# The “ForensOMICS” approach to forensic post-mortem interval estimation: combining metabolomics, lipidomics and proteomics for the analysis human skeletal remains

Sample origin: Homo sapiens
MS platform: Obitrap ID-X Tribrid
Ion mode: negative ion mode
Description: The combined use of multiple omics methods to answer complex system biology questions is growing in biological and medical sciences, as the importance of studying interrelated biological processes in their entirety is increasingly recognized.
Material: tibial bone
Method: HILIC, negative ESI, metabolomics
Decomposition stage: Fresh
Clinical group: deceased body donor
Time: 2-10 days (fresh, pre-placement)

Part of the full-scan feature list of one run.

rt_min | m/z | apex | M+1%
6.13 | 927.5766 | 4.4e4 | -
6.14 | 661.4794 | 9.0e4 | -
6.15 | 957.6636 | 5.3e4 | -
6.15 | 941.2019 | 4.6e4 | 84
6.16 | 948.6825 | 1.8e5 | -
6.16 | 688.4983 | 1.4e5 | -
6.16 | 639.4819 | 1.1e5 | 40
6.16 | 859.5877 | 8.6e4 | -
6.16 | 968.2208 | 7.4e4 | 86
6.16 | 943.2009 | 5.2e4 | 58
6.17 | 693.5290 | 2.7e5 | -
6.17 | 836.6300 | 1.6e5 | -
6.17 | 705.5288 | 1.6e5 | 52
6.17 | 744.5527 | 1.2e5 | 72
6.17 | 905.6313 | 4.7e4 | -
6.18 | 845.5733 | 1.1e5 | 50
6.18 | 735.5397 | 9.6e4 | 53
6.18 | 860.6309 | 7.5e4 | -
6.18 | 676.3903 | 4.6e4 | -
6.20 | 787.5714 | 6.1e4 | -
6.20 | 850.5587 | 4.5e4 | -
6.23 | 540.4615 | 1.2e5 | 38
6.23 | 689.4967 | 6.6e4 | -
6.23 | 723.5394 | 6.4e4 | -
6.23 | 811.5003 | 5.1e4 | 63
6.23 | 596.4876 | 4.4e4 | -
6.24 | 687.4950 | 1.6e5 | -
6.24 | 995.6971 | 1.6e5 | -
6.24 | 714.5144 | 1.4e5 | 45
6.24 | 978.6904 | 1.2e5 | -
6.24 | 737.5547 | 9.9e4 | 56
6.24 | 871.5900 | 9.9e4 | 51
6.24 | 514.8913 | 8.4e4 | -
6.24 | 907.6474 | 8.2e4 | 82
6.24 | 885.6049 | 6.8e4 | 59
6.24 | 874.6091 | 6.1e4 | -
6.24 | 718.5361 | 5.2e4 | -
6.26 | 863.6217 | 1.0e5 | -
6.26 | 807.5587 | 4.6e4 | -
6.26 | 983.6793 | 4.4e4 | -
